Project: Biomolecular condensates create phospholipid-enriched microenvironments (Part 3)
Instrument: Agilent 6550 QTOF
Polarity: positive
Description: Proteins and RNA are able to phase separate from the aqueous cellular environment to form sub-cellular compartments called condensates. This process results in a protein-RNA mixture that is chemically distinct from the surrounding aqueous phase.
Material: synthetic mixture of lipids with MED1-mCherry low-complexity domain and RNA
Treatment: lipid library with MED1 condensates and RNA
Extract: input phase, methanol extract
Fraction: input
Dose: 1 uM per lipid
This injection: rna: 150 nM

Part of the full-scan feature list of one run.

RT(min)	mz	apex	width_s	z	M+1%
27.95	261.186	9.8e3	10	-	-
27.96	199.097	1.0e4	17	-	-
27.96	121.052	9.4e3	5	-	-
27.98	173.090	1.5e4	154	-	-
28.00	267.195	2.2e4	154	-	-
28.00	210.122	1.7e4	154	-	-
28.00	123.081	1.5e4	154	-	-
28.00	121.064	1.1e4	30	-	-
28.10	241.146	8.5e3	10	-	-
28.13	102.092	1.2e4	154	-	-
28.13	229.089	1.2e4	57	-	-
28.15	177.058	1.0e4	44	-	-
28.15	190.108	1.0e4	10	-	-
28.15	269.209	9.7e3	22	-	-
28.16	99.045	1.2e4	154	-	-
28.16	313.148	9.6e3	10	-	-
28.20	159.103	9.7e3	11	-	-
28.23	264.244	1.1e4	48	-	-
28.23	232.156	1.1e4	79	-	-
28.23	233.155	1.0e4	8	-	-
28.25	198.158	1.4e4	154	-	-
28.25	229.180	1.2e4	54	-	-
28.25	223.098	9.7e3	15	-	-
28.28	281.211	1.0e4	38	-	-
28.33	323.136	3.4e4	156	-	-
28.33	283.267	1.2e4	10	-	-
28.36	306.131	2.8e4	154	-	-
28.39	133.052	9.4e3	8	-	-
28.44	310.126	1.9e4	154	-	-
28.46	274.204	9.3e3	7	-	-
28.48	159.104	1.2e4	28	-	-
28.48	339.225	9.3e3	10	-	-
28.51	211.206	9.9e3	13	-	-
28.56	283.264	1.1e4	8	-	-
28.58	316.084	3.7e4	154	-	-
28.63	132.067	2.3e4	154	-	-
28.63	190.108	1.2e4	27	-	-
28.64	177.057	1.0e4	33	-	-
28.64	207.139	9.3e3	12	-	-
28.66	249.146	1.2e4	77	-	-
